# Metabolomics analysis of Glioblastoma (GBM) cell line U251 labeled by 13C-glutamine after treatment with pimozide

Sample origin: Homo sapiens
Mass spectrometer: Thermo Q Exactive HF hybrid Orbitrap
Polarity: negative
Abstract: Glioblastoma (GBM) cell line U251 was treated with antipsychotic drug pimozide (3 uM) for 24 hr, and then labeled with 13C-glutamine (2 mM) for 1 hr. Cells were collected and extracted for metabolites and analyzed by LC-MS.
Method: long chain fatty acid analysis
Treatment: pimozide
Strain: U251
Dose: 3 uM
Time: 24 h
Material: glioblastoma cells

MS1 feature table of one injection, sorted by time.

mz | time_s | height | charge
463.013 | 309 | 1.4e5 | -
549.239 | 310 | 2.3e5 | -
528.310 | 310 | 1.0e5 | -
227.129 | 310 | 1.4e5 | -
253.077 | 311 | 5.6e5 | -
279.127 | 311 | 2.9e5 | -
211.098 | 311 | 1.7e5 | -
199.134 | 311 | 2.9e5 | -
212.652 | 311 | 1.3e5 | -
254.068 | 311 | 5.1e5 | -
492.208 | 311 | 1.6e5 | -
269.140 | 311 | 6.3e5 | -
311.151 | 311 | 1.4e5 | -
464.233 | 311 | 1.5e5 | -
241.010 | 312 | 2.0e5 | -
416.022 | 312 | 1.1e5 | -
351.009 | 313 | 1.1e5 | -
349.012 | 313 | 1.1e5 | -
457.456 | 313 | 8.7e4 | -
185.119 | 313 | 2.7e5 | -
186.113 | 313 | 1.2e5 | -
281.143 | 313 | 2.7e5 | -
304.064 | 314 | 2.6e5 | -
416.022 | 315 | 1.2e5 | -
251.095 | 315 | 1.4e5 | -
187.134 | 315 | 1.4e5 | -
636.189 | 315 | 9.1e4 | -
281.176 | 316 | 1.8e5 | -
490.193 | 317 | 1.2e5 | -
212.655 | 317 | 1.3e5 | -
431.227 | 318 | 2.3e5 | -
279.127 | 318 | 2.8e5 | -
464.233 | 318 | 1.1e5 | -
251.129 | 318 | 1.4e5 | -
189.957 | 319 | 1.8e5 | -
212.653 | 319 | 1.3e5 | -
457.457 | 319 | 1.1e5 | -
255.124 | 320 | 4.5e5 | -
255.026 | 320 | 1.1e5 | -
560.144 | 320 | 1.4e5 | -
207.106 | 320 | 1.3e5 | -
416.022 | 320 | 1.1e5 | -
337.029 | 320 | 1.4e5 | -
608.319 | 321 | 1.3e5 | -
308.998 | 321 | 1.9e5 | -
273.017 | 321 | 1.8e5 | -
457.457 | 322 | 8.7e4 | -
239.129 | 322 | 1.3e5 | -
464.233 | 322 | 1.3e5 | -
347.217 | 322 | 1.2e5 | -
241.090 | 323 | 1.1e5 | -
490.193 | 323 | 1.2e5 | -
255.066 | 323 | 1.2e5 | -
478.195 | 323 | 1.5e5 | -
459.209 | 323 | 3.5e5 | -
301.011 | 323 | 1.2e5 | -
333.203 | 324 | 1.3e5 | -
286.996 | 324 | 1.0e5 | -
416.022 | 325 | 1.1e5 | -
291.007 | 325 | 2.3e5 | -
271.192 | 325 | 1.2e5 | -
292.989 | 325 | 1.1e5 | -
634.177 | 325 | 9.3e4 | -
283.000 | 326 | 8.8e4 | -
457.457 | 327 | 9.8e4 | -
331.176 | 327 | 9.6e4 | -
317.006 | 327 | 1.2e5 | -
202.987 | 327 | 9.9e4 | -
281.143 | 328 | 3.1e5 | -
279.127 | 328 | 3.2e5 | 1
507.191 | 328 | 2.2e5 | -
323.014 | 328 | 2.2e5 | -
303.107 | 329 | 1.7e5 | -
285.135 | 329 | 4.1e5 | -
514.189 | 329 | 2.0e5 | -
237.113 | 329 | 1.9e5 | -
244.042 | 329 | 1.2e5 | -
475.208 | 329 | 1.2e5 | -
329.177 | 329 | 2.5e5 | -
686.310 | 329 | 1.7e5 | -
508.200 | 329 | 1.1e5 | -
276.992 | 330 | 1.4e5 | -
349.013 | 330 | 1.0e5 | -
215.093 | 330 | 1.1e5 | -
212.658 | 330 | 1.2e5 | -
513.196 | 330 | 1.7e5 | -
567.248 | 331 | 1.0e5 | -
537.239 | 331 | 6.4e5 | -
212.655 | 331 | 1.4e5 | -
519.222 | 331 | 5.5e5 | 1
431.227 | 331 | 2.0e5 | -
524.225 | 332 | 3.2e5 | -
574.192 | 332 | 1.7e5 | -
227.165 | 332 | 1.4e5 | -
490.193 | 332 | 1.1e5 | -
268.068 | 332 | 1.7e5 | -
215.165 | 333 | 2.0e5 | -
239.129 | 333 | 1.1e5 | -
187.134 | 333 | 4.8e5 | -
304.213 | 333 | 1.5e5 | -
181.160 | 333 | 9.5e4 | -
251.129 | 334 | 4.2e5 | -
212.658 | 334 | 1.2e5 | -
297.219 | 334 | 4.4e5 | 1
207.139 | 334 | 2.5e5 | -
290.197 | 334 | 1.8e5 | -
539.211 | 334 | 1.6e5 | -
313.147 | 334 | 1.4e5 | -
247.001 | 334 | 1.3e5 | -
512.191 | 334 | 5.0e5 | -
257.139 | 334 | 1.3e5 | -
268.984 | 334 | 1.3e5 | -
252.132 | 334 | 1.0e5 | -
224.998 | 334 | 1.1e5 | -
475.209 | 335 | 8.5e4 | -
311.150 | 335 | 1.1e5 | -
463.014 | 335 | 9.3e4 | -
464.233 | 335 | 1.0e5 | -
317.106 | 335 | 1.9e5 | -
215.129 | 335 | 1.7e5 | -
333.019 | 335 | 1.1e5 | -
287.132 | 336 | 1.5e5 | -
623.117 | 336 | 2.4e5 | 1
241.090 | 336 | 2.2e5 | -
286.203 | 336 | 1.0e5 | -
269.086 | 337 | 5.2e5 | -
305.023 | 337 | 1.5e5 | -
297.170 | 338 | 1.7e5 | -
402.008 | 338 | 9.3e4 | -
269.140 | 338 | 3.2e5 | -
301.166 | 338 | 1.3e5 | -
341.161 | 338 | 9.5e4 | -
211.134 | 339 | 1.4e5 | -
212.659 | 339 | 1.1e5 | -
223.101 | 339 | 9.4e4 | -
263.132 | 340 | 2.8e5 | -
299.187 | 340 | 2.4e5 | -
237.150 | 340 | 1.3e5 | -
193.952 | 340 | 8.6e4 | -
252.073 | 340 | 9.5e4 | -
193.087 | 340 | 3.5e5 | 1
359.171 | 341 | 9.2e4 | -
225.150 | 341 | 5.1e5 | 1
231.160 | 341 | 1.1e5 | -
365.026 | 341 | 1.0e5 | -
212.658 | 342 | 1.1e5 | -
329.162 | 342 | 2.6e5 | -
497.201 | 342 | 9.1e4 | -
281.143 | 342 | 4.1e5 | 1
279.127 | 343 | 4.1e5 | -
256.192 | 343 | 2.7e5 | -
560.145 | 343 | 1.1e5 | -
402.008 | 343 | 9.1e4 | -
243.160 | 343 | 1.6e5 | -
463.014 | 344 | 8.5e4 | -
351.009 | 344 | 1.5e5 | -
319.040 | 344 | 9.2e4 | -
251.129 | 344 | 1.5e5 | -
313.148 | 344 | 8.6e4 | -
273.134 | 344 | 9.0e4 | -
623.118 | 345 | 1.1e5 | -
209.155 | 345 | 2.5e5 | -
341.004 | 345 | 2.4e5 | -
227.129 | 345 | 3.1e5 | -
349.012 | 345 | 8.9e4 | -
464.234 | 345 | 8.7e4 | -
281.005 | 345 | 8.8e4 | -
299.014 | 346 | 1.1e5 | -
498.192 | 346 | 1.0e5 | -
367.181 | 346 | 8.6e4 | -
401.006 | 346 | 9.4e4 | -
199.134 | 346 | 4.0e5 | -
416.022 | 346 | 1.1e5 | -
312.154 | 347 | 1.1e5 | -
186.114 | 347 | 1.3e5 | -
549.099 | 348 | 2.8e5 | 1
285.135 | 348 | 1.4e5 | -
311.150 | 348 | 6.2e5 | -
373.033 | 348 | 1.8e5 | -
341.196 | 348 | 9.9e4 | -
365.026 | 348 | 8.6e4 | -
375.028 | 348 | 1.0e5 | -
359.256 | 348 | 1.0e5 | -
327.182 | 348 | 1.3e5 | -
490.193 | 348 | 8.7e4 | -
197.155 | 349 | 4.2e5 | -
319.215 | 349 | 9.2e4 | -
242.148 | 349 | 2.5e5 | -
373.271 | 349 | 2.4e5 | -
326.246 | 349 | 1.5e5 | -
283.240 | 349 | 1.2e5 | -
235.137 | 350 | 1.0e5 | -
397.232 | 350 | 1.8e5 | -
268.985 | 350 | 8.9e4 | -
317.006 | 350 | 1.0e5 | -
289.010 | 350 | 1.0e5 | -
369.035 | 351 | 9.9e4 | -
326.989 | 352 | 1.2e5 | -
454.239 | 352 | 9.1e4 | -
262.993 | 352 | 1.1e5 | -
215.093 | 352 | 1.0e5 | -
221.082 | 352 | 8.9e4 | -
283.155 | 353 | 1.4e5 | -
483.225 | 353 | 1.5e5 | -
212.659 | 353 | 9.3e4 | -
311.132 | 354 | 1.3e5 | -
271.192 | 354 | 1.1e5 | -
223.134 | 354 | 4.3e5 | -
319.002 | 355 | 1.1e5 | -
271.155 | 355 | 1.4e5 | -
428.232 | 355 | 2.4e5 | -
479.223 | 356 | 1.3e5 | -
211.036 | 356 | 8.9e4 | -
285.126 | 356 | 3.2e5 | 1
269.003 | 356 | 9.3e4 | -
541.331 | 357 | 1.3e5 | -
397.217 | 357 | 6.5e5 | -
337.030 | 358 | 1.4e5 | -
398.221 | 358 | 1.5e5 | -
339.009 | 358 | 1.2e5 | -
183.139 | 358 | 9.2e4 | -
357.192 | 358 | 4.8e5 | 1
229.145 | 358 | 9.0e4 | -
283.119 | 358 | 1.6e5 | -
269.140 | 358 | 1.6e5 | -
383.014 | 358 | 1.0e5 | -
368.999 | 359 | 9.9e4 | -
187.098 | 359 | 1.1e5 | -
219.103 | 360 | 4.0e5 | 1
185.119 | 360 | 1.8e5 | -
267.008 | 360 | 1.1e5 | -
279.127 | 360 | 5.0e5 | -
201.150 | 360 | 2.8e5 | 1
373.011 | 360 | 2.2e5 | -
355.021 | 360 | 2.0e5 | -
539.211 | 360 | 1.9e5 | 1
558.217 | 360 | 1.6e5 | 1
538.243 | 360 | 1.1e5 | -
567.250 | 360 | 9.8e4 | -
217.003 | 361 | 1.4e5 | -
243.160 | 361 | 1.2e5 | -
321.017 | 361 | 8.9e4 | -
284.998 | 361 | 1.1e5 | -
566.249 | 362 | 2.8e5 | -
307.001 | 362 | 1.1e5 | -
411.235 | 363 | 1.2e5 | -
281.143 | 365 | 4.7e5 | 1
387.028 | 369 | 1.4e5 | -
523.311 | 370 | 1.3e5 | -
237.150 | 370 | 3.8e5 | -
255.106 | 370 | 1.5e5 | -
257.004 | 371 | 9.1e4 | -
283.002 | 371 | 9.8e4 | -
358.995 | 371 | 1.6e5 | -
391.000 | 371 | 1.3e5 | -
318.138 | 371 | 1.1e5 | -
242.057 | 371 | 1.8e5 | -
405.018 | 372 | 1.5e5 | -
264.992 | 372 | 1.3e5 | -
544.203 | 372 | 1.1e5 | -
224.028 | 372 | 6.0e5 | -
191.108 | 372 | 5.0e5 | -
355.064 | 372 | 2.4e5 | 1
225.025 | 372 | 3.6e5 | 1
384.015 | 372 | 1.2e5 | -
285.065 | 372 | 1.2e5 | -
285.171 | 372 | 8.5e4 | -
383.982 | 372 | 1.3e5 | -
229.181 | 372 | 1.8e5 | -
398.032 | 372 | 1.0e5 | -
327.163 | 373 | 1.5e5 | -
245.003 | 373 | 8.8e4 | -
207.139 | 373 | 1.2e5 | -
258.153 | 374 | 2.7e5 | -
239.129 | 374 | 2.5e5 | -
279.007 | 374 | 8.8e4 | -
304.149 | 375 | 1.8e5 | -
457.245 | 376 | 2.7e5 | -
665.391 | 376 | 1.0e5 | 1
471.260 | 376 | 2.9e5 | -
525.230 | 376 | 9.0e4 | -
474.235 | 376 | 9.3e4 | -
227.166 | 376 | 2.9e5 | 1
472.264 | 376 | 8.6e4 | -
289.087 | 377 | 5.4e5 | 1
321.132 | 377 | 3.3e5 | -
730.369 | 377 | 2.8e5 | 1
430.093 | 377 | 9.9e4 | 1
343.177 | 377 | 1.6e5 | 1
507.296 | 378 | 7.1e5 | 1
382.073 | 378 | 2.5e5 | 1
335.148 | 378 | 2.2e5 | 1
338.122 | 378 | 1.5e5 | -
529.275 | 378 | 8.7e4 | -
251.129 | 378 | 1.3e5 | -
353.069 | 378 | 1.2e5 | 1
223.101 | 379 | 1.1e5 | -
498.289 | 381 | 6.2e5 | 1
383.050 | 381 | 4.0e5 | 1
295.155 | 381 | 1.7e5 | 1
255.106 | 381 | 5.5e5 | 1
253.181 | 382 | 2.2e5 | -
454.293 | 382 | 9.1e4 | -
437.303 | 382 | 1.1e5 | 1
285.207 | 382 | 1.5e5 | -
325.148 | 382 | 1.4e5 | 1
451.318 | 382 | 9.0e4 | -
281.143 | 382 | 2.7e5 | 1
272.036 | 382 | 9.2e4 | -
270.171 | 383 | 1.0e5 | -
279.127 | 384 | 3.9e5 | -
327.164 | 384 | 1.7e5 | 1
315.182 | 385 | 6.6e5 | 1
447.165 | 385 | 1.0e5 | -
251.165 | 386 | 1.2e5 | -
213.150 | 386 | 4.5e5 | -
218.987 | 386 | 1.4e5 | -
427.987 | 386 | 1.2e5 | -
313.148 | 388 | 1.5e5 | 1
187.134 | 389 | 4.8e5 | -
185.082 | 390 | 2.7e5 | 1
201.114 | 391 | 2.3e5 | 1
267.106 | 391 | 9.1e4 | -
249.153 | 392 | 1.6e5 | 1
225.150 | 395 | 2.2e5 | -
283.101 | 396 | 3.5e5 | 1
209.155 | 396 | 6.1e5 | -
327.164 | 396 | 1.4e5 | 1
210.159 | 397 | 8.6e4 | -
533.106 | 397 | 1.6e5 | 1
268.051 | 397 | 9.5e4 | -
379.234 | 399 | 2.1e5 | 1
365.219 | 399 | 1.8e5 | 1
324.232 | 401 | 1.7e5 | -
331.261 | 401 | 1.5e5 | 1
340.196 | 402 | 1.3e5 | -
350.282 | 402 | 1.2e5 | -
447.162 | 403 | 8.9e4 | 1
498.290 | 403 | 3.4e5 | 1
378.287 | 404 | 5.2e5 | 1
392.302 | 404 | 4.4e5 | 1
377.201 | 404 | 9.9e4 | -
191.108 | 404 | 2.7e5 | -
338.057 | 404 | 5.8e5 | -
361.132 | 405 | 1.6e5 | 1
339.051 | 405 | 1.1e5 | 1
313.148 | 405 | 2.8e5 | -
263.132 | 405 | 1.6e5 | -
237.150 | 406 | 5.3e5 | 1
215.166 | 407 | 1.9e5 | 1
239.129 | 407 | 3.6e5 | 1
337.171 | 407 | 2.4e5 | -
452.259 | 408 | 9.1e4 | -
195.140 | 408 | 8.8e4 | -
340.196 | 408 | 1.0e5 | -
325.148 | 411 | 2.1e5 | -
427.066 | 411 | 1.1e5 | 1
211.134 | 411 | 5.3e5 | -
515.079 | 411 | 2.1e5 | -
529.094 | 411 | 1.7e5 | 1
547.014 | 411 | 1.2e5 | -
603.344 | 411 | 9.7e4 | 1
492.076 | 411 | 9.0e4 | 1
461.071 | 411 | 5.6e5 | 1
446.084 | 411 | 9.3e4 | -
410.303 | 412 | 2.1e5 | -
481.295 | 412 | 2.5e5 | -
467.280 | 412 | 1.9e5 | 1
515.225 | 412 | 1.7e5 | 1
440.205 | 413 | 2.2e5 | 1
269.131 | 413 | 3.2e5 | 1
229.145 | 414 | 4.1e5 | 1
229.181 | 415 | 1.1e5 | -
279.127 | 415 | 2.7e5 | 1
454.293 | 417 | 1.1e5 | -
451.318 | 418 | 1.2e5 | -
437.302 | 418 | 1.4e5 | -
313.166 | 418 | 1.7e5 | 1
603.344 | 420 | 9.6e4 | 1
311.187 | 422 | 1.4e5 | 1
494.182 | 423 | 1.5e5 | 1
281.176 | 424 | 1.6e5 | -
286.239 | 425 | 3.7e5 | -
201.150 | 425 | 1.8e5 | 1
388.271 | 425 | 1.4e5 | 1
549.101 | 426 | 1.1e5 | -
329.048 | 426 | 1.2e5 | -
654.421 | 427 | 3.7e5 | 1
380.248 | 427 | 9.4e4 | -
376.216 | 428 | 3.5e5 | -
793.456 | 428 | 2.1e5 | -
489.283 | 428 | 1.6e5 | 1
394.264 | 428 | 9.9e4 | -
475.268 | 428 | 1.8e5 | 1
794.459 | 428 | 9.9e4 | -
461.183 | 428 | 9.8e4 | -
242.213 | 429 | 6.5e5 | 1
411.239 | 429 | 2.0e5 | 1
296.998 | 429 | 9.1e4 | -
623.118 | 429 | 1.7e5 | 1
